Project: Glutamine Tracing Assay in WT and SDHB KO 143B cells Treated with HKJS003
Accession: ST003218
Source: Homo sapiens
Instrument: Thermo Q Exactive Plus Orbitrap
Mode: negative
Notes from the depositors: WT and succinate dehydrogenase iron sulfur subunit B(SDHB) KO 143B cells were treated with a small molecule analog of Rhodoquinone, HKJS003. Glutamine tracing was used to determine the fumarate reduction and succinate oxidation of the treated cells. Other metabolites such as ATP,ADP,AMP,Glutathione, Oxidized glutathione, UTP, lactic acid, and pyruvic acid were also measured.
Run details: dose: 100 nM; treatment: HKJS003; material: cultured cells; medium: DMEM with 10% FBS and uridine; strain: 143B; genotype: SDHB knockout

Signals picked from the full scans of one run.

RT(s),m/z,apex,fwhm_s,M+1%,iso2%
315,160.051,1.5e5,10,-,-
315,287.990,1.3e5,9,-,-
315,174.001,1.0e5,11,-,-
315,133.030,8.0e4,16,-,-
315,206.046,7.6e4,16,-,-
316,82.040,4.6e5,37,-,-
316,71.012,3.4e5,17,-,-
316,86.023,3.0e5,34,-,-
316,161.046,3.0e5,7,-,-
316,114.018,2.7e5,24,-,-
316,94.003,2.7e5,6,-,-
316,213.089,2.5e5,9,-,-
316,116.024,2.4e5,6,-,-
316,113.034,2.3e5,7,-,-
316,110.024,2.1e5,6,-,-
316,123.019,2.1e5,10,-,-
316,146.035,2.1e5,10,-,-
316,164.046,2.0e5,11,-,-
316,134.071,2.0e5,30,-,-
316,225.089,1.9e5,4,-,-
316,108.056,1.9e5,11,-,-
316,166.061,1.8e5,7,-,-
316,150.030,1.7e5,19,-,-
316,135.030,1.7e5,9,-,-
316,152.046,1.6e5,7,-,-
316,140.045,1.6e5,6,-,-
316,164.082,1.5e5,13,-,-
316,228.089,1.4e5,4,-,-
316,146.054,1.4e5,6,-,-
316,120.019,1.4e5,6,-,-
316,135.067,1.4e5,6,-,-
316,212.094,1.3e5,11,-,-
316,116.034,1.3e5,23,-,-
316,127.050,1.3e5,9,-,-
316,104.024,1.3e5,6,-,-
316,230.104,1.2e5,3,-,-
316,174.078,1.2e5,6,-,-
316,72.992,1.1e5,7,-,-
316,191.057,1.1e5,9,-,-
316,229.084,1.0e5,4,-,-
316,142.040,1.0e5,6,-,-
316,226.073,9.0e4,6,-,-
316,154.061,8.6e4,14,-,-
316,191.093,7.4e4,6,-,-
316,205.072,7.4e4,6,-,-
316,114.023,7.3e4,16,-,-
316,241.084,7.3e4,7,-,-
316,267.100,7.2e4,4,-,-
316,200.057,7.0e4,6,-,-
316,252.101,7.0e4,4,-,-
316,253.084,6.8e4,4,-,-
316,223.073,6.7e4,9,-,-
316,242.105,6.2e4,4,-,-
316,227.068,6.2e4,7,-,-
316,230.068,6.1e4,4,-,-
316,222.078,5.7e4,4,-,-
316,282.111,5.5e4,7,-,-
316,241.072,5.4e4,13,-,-
316,162.030,5.4e4,6,-,-
318,146.045,3.5e5,16,-,-
318,221.012,2.0e5,14,-,-
318,165.077,1.6e5,43,-,-
318,226.083,1.2e5,16,-,-
318,190.050,1.1e5,11,-,-
318,97.110,8.5e4,20,-,-
318,138.019,8.4e4,20,-,-
318,239.105,8.3e4,10,-,-
318,126.030,7.4e4,46,-,-
319,89.029,4.9e5,9,-,-
319,103.039,2.1e5,44,-,-
319,208.098,7.4e4,9,-,-
319,396.146,6.3e4,21,-,-
319,271.975,5.6e4,13,-,-
320,130.081,3.5e5,7,-,-
320,204.017,5.4e4,9,-,-
322,89.050,4.3e5,9,-,-
322,239.105,1.4e5,4,-,-
322,313.931,1.2e5,20,-,-
322,130.075,9.5e4,11,-,-
322,130.076,9.3e4,9,-,-
322,152.001,8.6e4,20,-,-
322,150.001,7.7e4,13,-,-
322,126.055,7.4e4,50,-,-
322,269.116,5.9e4,4,-,-
322,323.157,8.9e4,11,-,-
323,215.064,3.3e5,17,-,-
323,283.164,2.3e5,15,-,-
323,235.953,1.9e5,13,-,-
323,209.949,1.2e5,9,-,-
323,304.053,1.1e5,20,-,-
323,276.044,8.3e4,17,-,-
323,113.060,7.2e4,9,-,-
323,157.076,7.1e4,17,-,-
323,317.102,6.2e4,11,-,-
325,219.077,3.6e5,19,-,-
325,170.079,1.8e5,13,-,-
325,115.050,9.1e4,16,-,-
325,188.077,6.3e4,13,-,-
325,133.065,5.6e4,14,-,-
325,180.077,5.4e4,6,-,-
326,168.049,6.4e4,11,-,-
328,130.094,1.2e5,11,-,-
329,122.035,4.7e5,11,-,-
329,116.024,1.4e5,13,-,-
329,287.090,1.4e5,22,-,-
329,135.055,1.2e5,13,-,-
329,140.046,8.0e4,19,-,-
329,155.035,8.0e4,7,-,-
329,122.071,7.6e4,27,-,-
329,119.060,7.1e4,7,-,-
329,142.040,7.0e4,13,-,-
329,193.072,6.5e4,7,-,-
329,185.046,6.1e4,7,-,-
329,200.057,6.0e4,10,-,-
329,162.078,6.0e4,13,-,-
330,132.019,7.6e4,7,-,-
331,246.076,1.3e5,17,-,-
331,309.072,1.2e5,17,-,-
332,130.082,2.3e5,6,-,-
333,129.031,2.7e5,4,-,-
333,223.096,9.5e4,19,-,-
333,206.163,7.6e4,53,-,-
333,132.040,7.3e4,6,-,-
333,173.117,6.8e4,7,-,-
333,268.058,6.3e4,10,-,-
333,166.075,5.4e4,9,-,-
334,226.098,7.3e4,19,-,-
335,134.042,1.4e5,7,-,-
335,213.012,1.3e5,21,-,-
335,196.023,1.2e5,16,-,-
335,287.126,1.0e5,15,-,-
335,204.089,1.0e5,11,-,-
335,113.023,8.0e4,26,-,-
335,105.988,7.5e4,46,-,-
335,165.040,6.9e4,17,-,-
335,176.082,6.6e4,10,-,-
335,264.101,5.8e4,4,-,-
335,223.074,5.7e4,4,-,-
335,187.097,5.7e4,20,-,-
335,381.132,1.1e5,12,-,-
335,266.090,7.5e4,13,-,-
336,223.090,3.6e5,17,-,-
336,217.083,3.1e5,21,-,-
336,199.133,5.9e4,24,-,-
336,104.024,5.7e4,6,-,-
338,129.031,4.9e5,14,-,-
338,130.081,2.7e5,16,-,-
338,110.975,9.7e4,36,-,-
339,219.026,3.5e5,21,-,-
339,130.093,2.4e5,9,-,-
339,291.088,2.3e5,14,-,-
339,285.074,1.8e5,15,-,-
339,132.041,1.5e5,10,-,-
339,119.034,8.7e4,17,-,-
339,115.026,7.6e4,10,-,-
339,179.100,6.0e4,13,-,-
339,224.082,5.8e4,14,-,-
339,213.149,5.6e4,6,-,-
339,233.974,5.5e4,15,-,-
340,156.030,4.7e5,16,-,-
340,228.089,1.6e5,3,-,-
340,150.016,1.5e5,16,-,-
340,131.044,9.4e4,16,-,-
340,112.016,6.0e4,13,-,-
340,264.100,5.6e4,6,-,-
342,130.091,2.7e5,16,-,-
342,267.074,1.2e5,15,9,24
342,172.070,8.1e4,11,-,-
342,141.066,5.8e4,16,-,-
343,94.003,4.0e5,7,-,-
343,76.003,3.9e5,9,-,-
343,176.056,3.6e5,17,-,-
343,139.050,3.5e5,17,-,-
343,130.091,3.3e5,13,-,-
343,172.062,3.3e5,14,-,-
343,130.081,3.2e5,7,-,-
343,308.015,3.1e5,20,-,-
343,117.020,2.9e5,7,-,-
343,111.055,2.6e5,39,-,-
343,214.073,2.5e5,13,-,-
343,164.046,2.5e5,10,-,-
343,96.055,2.4e5,17,-,-
343,135.030,2.4e5,13,-,-
343,225.089,2.3e5,3,-,-
343,126.904,2.2e5,13,-,-
343,196.062,1.9e5,17,-,-
343,169.051,1.6e5,7,-,-
343,178.061,1.5e5,7,-,-
343,243.100,1.5e5,3,-,-
343,158.035,1.4e5,19,-,-
343,211.073,1.3e5,14,-,-
343,158.071,1.3e5,26,-,-
343,203.057,1.2e5,10,-,-
343,239.105,1.1e5,9,-,-
343,176.046,1.1e5,16,-,-
343,177.041,1.1e5,9,-,-
343,155.036,1.1e5,7,-,-
343,179.057,1.1e5,14,-,-
343,302.001,1.1e5,19,-,-
343,241.084,1.0e5,3,-,-
343,137.986,1.0e5,50,-,-
343,229.084,1.0e5,3,-,-
343,151.061,9.4e4,11,-,-
343,162.030,9.2e4,20,-,-
343,223.073,9.1e4,13,-,-
343,218.068,8.6e4,9,-,-
343,247.094,8.4e4,9,-,-
343,232.084,8.2e4,10,-,-
343,227.104,8.1e4,4,-,-
343,220.083,8.0e4,9,-,-
343,240.089,7.6e4,9,-,-
343,253.084,7.4e4,7,-,-
343,267.100,7.4e4,7,-,-
343,190.061,7.0e4,6,-,-
343,238.085,6.8e4,4,-,-
343,141.030,6.7e4,13,-,-
343,124.039,6.5e4,20,-,-
343,227.068,6.4e4,7,-,-
343,128.039,6.3e4,9,-,-
343,123.030,5.9e4,6,-,-
343,226.109,5.7e4,13,-,-
343,125.071,5.5e4,9,-,-
345,134.071,2.2e5,11,-,-
345,156.056,1.5e5,19,-,-
345,233.021,1.4e5,21,-,-
345,135.019,9.6e4,9,-,-
345,128.071,9.4e4,40,-,-
345,572.115,7.6e4,19,30,-
345,178.072,6.1e4,7,-,-
345,99.008,5.3e4,9,-,-
345,299.068,7.5e4,13,8,-
346,100.039,2.9e5,19,-,-
346,130.050,2.2e5,16,-,-
346,305.082,2.1e5,11,7,-
346,174.040,2.0e5,14,-,-
346,191.093,1.2e5,19,-,-
346,237.090,1.2e5,12,-,-
346,130.134,1.1e5,10,-,-
346,87.039,1.1e5,26,-,-
346,188.093,9.0e4,11,-,-
346,135.011,7.0e4,39,-,-
346,95.060,6.7e4,6,-,-
346,137.966,5.7e4,27,-,-
348,115.075,4.3e5,99,-,-
348,150.039,3.9e5,16,-,-
348,188.036,1.9e5,19,-,-
348,213.078,8.0e4,43,-,-
348,145.086,7.1e4,30,-,-
348,354.107,5.7e4,10,-,-
348,142.065,5.4e4,11,-,-
349,230.104,1.4e5,3,-,-
349,142.040,1.1e5,10,-,-
349,283.068,9.1e4,13,10,-
349,310.097,9.0e4,13,-,-
349,226.073,8.0e4,4,-,-
349,269.116,7.6e4,6,-,-
349,246.110,6.1e4,13,-,-
349,208.934,6.0e4,14,-,-
349,180.077,6.0e4,6,-,-
349,282.111,5.8e4,13,-,-
349,360.121,1.3e5,10,12,-
350,322.009,3.7e5,14,14,10
350,319.077,2.4e5,15,14,-
350,187.072,2.2e5,17,-,-
350,374.116,1.6e5,13,-,-
350,149.040,1.5e5,14,-,-
350,116.049,1.5e5,14,-,-
350,198.954,6.5e4,43,-,-
350,226.068,6.4e4,14,-,-
350,239.060,6.3e4,11,-,-
350,152.071,6.1e4,11,-,-
350,173.117,5.7e4,39,-,-
351,377.048,7.6e4,10,15,-
352,132.032,1.5e5,9,-,-
352,144.029,8.8e4,14,-,-
352,193.079,7.8e4,11,-,-
352,148.037,5.8e4,7,-,-
353,192.033,5.1e5,14,9,-
353,429.155,1.7e5,11,28,-
353,126.019,8.3e4,37,-,-
353,241.038,6.2e4,16,-,-
353,200.173,5.7e4,6,-,-
353,396.098,5.5e4,13,-,-
354,225.064,4.4e5,17,-,-
354,288.060,8.3e4,13,14,-
355,150.043,2.5e5,16,-,-
355,206.083,1.8e5,16,-,-
355,265.057,1.4e5,13,19,-
355,158.060,9.1e4,17,-,-
355,414.171,8.1e4,10,27,-
355,185.111,5.6e4,7,-,-
356,176.001,2.6e5,14,-,-
358,203.067,1.6e5,20,-,-
358,117.019,1.2e5,9,-,-
358,84.044,1.0e5,22,-,-
358,173.056,8.9e4,20,-,-
358,372.118,5.4e4,10,-,-
359,74.023,4.2e5,25,-,-
359,231.023,2.7e5,19,18,-
359,147.042,2.5e5,16,-,-
359,124.990,1.9e5,17,-,-
359,104.034,1.6e5,17,-,-
359,317.079,6.1e4,10,12,-
361,93.045,1.6e5,20,-,-
361,251.105,1.0e5,26,-,-
361,149.049,1.0e5,17,-,-
361,100.030,6.9e4,13,-,-
361,320.011,6.7e4,17,-,-
361,123.030,5.8e4,7,-,-
362,189.040,5.0e5,16,-,-
362,137.035,4.5e5,22,-,-
362,233.030,1.0e5,16,-,-
362,119.034,6.9e4,19,-,-
362,141.066,6.2e4,26,-,-
363,168.027,1.3e5,14,-,-
363,235.073,6.2e4,21,-,-
363,84.019,6.0e4,12,-,-
363,315.081,5.7e4,12,-,-
363,99.008,5.4e4,22,-,-
365,167.034,2.7e5,14,-,-
365,172.991,1.2e5,19,-,-
365,208.020,6.4e4,9,-,-
365,89.036,5.5e4,17,-,-
366,269.119,9.4e4,19,-,-
366,199.133,6.4e4,38,-,-
366,139.975,6.3e4,58,-,-
366,77.968,5.8e4,51,-,-
368,100.984,2.3e5,312,-,-
368,278.125,6.2e4,23,-,-
368,178.902,5.4e4,26,-,-
369,242.078,3.2e5,12,9,-
369,182.056,9.0e4,10,-,-
369,89.020,7.5e4,17,-,-
369,94.040,6.0e4,16,-,-
369,243.075,9.0e4,11,-,-
371,117.020,1.9e5,6,-,-
371,115.014,1.3e5,20,-,-
371,104.024,1.1e5,12,-,-
371,255.100,1.1e5,6,-,-
371,162.030,1.0e5,12,-,-
371,137.046,9.6e4,7,-,-
371,188.093,9.1e4,12,-,-
371,217.073,9.1e4,9,-,-
371,115.029,8.7e4,39,-,-
371,180.077,8.5e4,13,-,-
371,97.003,7.5e4,13,-,-
371,281.116,6.9e4,22,-,-
371,79.029,6.6e4,6,-,-
371,155.045,6.5e4,22,-,-
371,76.987,6.4e4,12,-,-
371,204.913,6.2e4,36,-,-
371,92.032,6.2e4,10,-,-
371,72.008,6.1e4,33,-,-
371,123.030,6.1e4,10,-,-
371,122.071,5.9e4,17,-,-
371,109.003,5.8e4,6,-,-
371,131.043,5.6e4,10,-,-
372,74.992,1.0e5,17,-,-
372,133.065,5.5e4,26,-,-
374,122.966,1.2e5,45,-,-
374,180.957,6.6e4,20,-,-
375,180.033,2.3e5,19,-,-
375,117.020,1.5e5,4,-,-
375,170.046,7.0e4,13,-,-
376,153.030,1.3e5,32,-,-
376,244.906,5.7e4,35,-,-
379,162.959,2.7e5,41,-,-
379,228.932,1.4e5,35,-,-
379,206.046,8.5e4,45,-,-
379,126.055,6.6e4,29,-,-
379,188.939,6.5e4,38,-,-
379,89.020,5.6e4,17,-,-
381,146.081,2.2e5,16,-,-
382,173.007,7.6e4,13,-,-
382,150.017,6.6e4,13,-,-
384,283.079,7.3e4,30,-,-
385,214.021,8.7e4,12,-,-
385,236.004,6.2e4,12,-,-
385,233.078,6.1e4,17,-,-
387,96.976,1.7e5,160,-,-
387,297.071,7.7e4,13,-,-
388,116.066,1.6e5,9,-,-
388,262.029,9.0e4,13,-,-
388,116.061,6.5e4,6,-,-
388,152.022,5.7e4,14,-,-
388,130.050,5.5e4,7,-,-
390,116.066,1.9e5,16,-,-
390,152.995,1.6e5,16,-,-
390,156.063,1.1e5,14,-,-
390,201.049,9.5e4,17,-,-
390,172.142,6.2e4,68,-,-
391,101.060,3.7e5,161,-,-
391,255.133,2.8e5,14,-,-
391,134.972,7.3e4,30,-,-
392,216.089,3.1e5,20,-,-
392,225.089,2.1e5,24,-,-
392,200.094,1.8e5,32,-,-
392,199.073,1.2e5,29,-,-
392,126.030,1.0e5,58,-,-
392,290.037,9.6e4,14,-,-
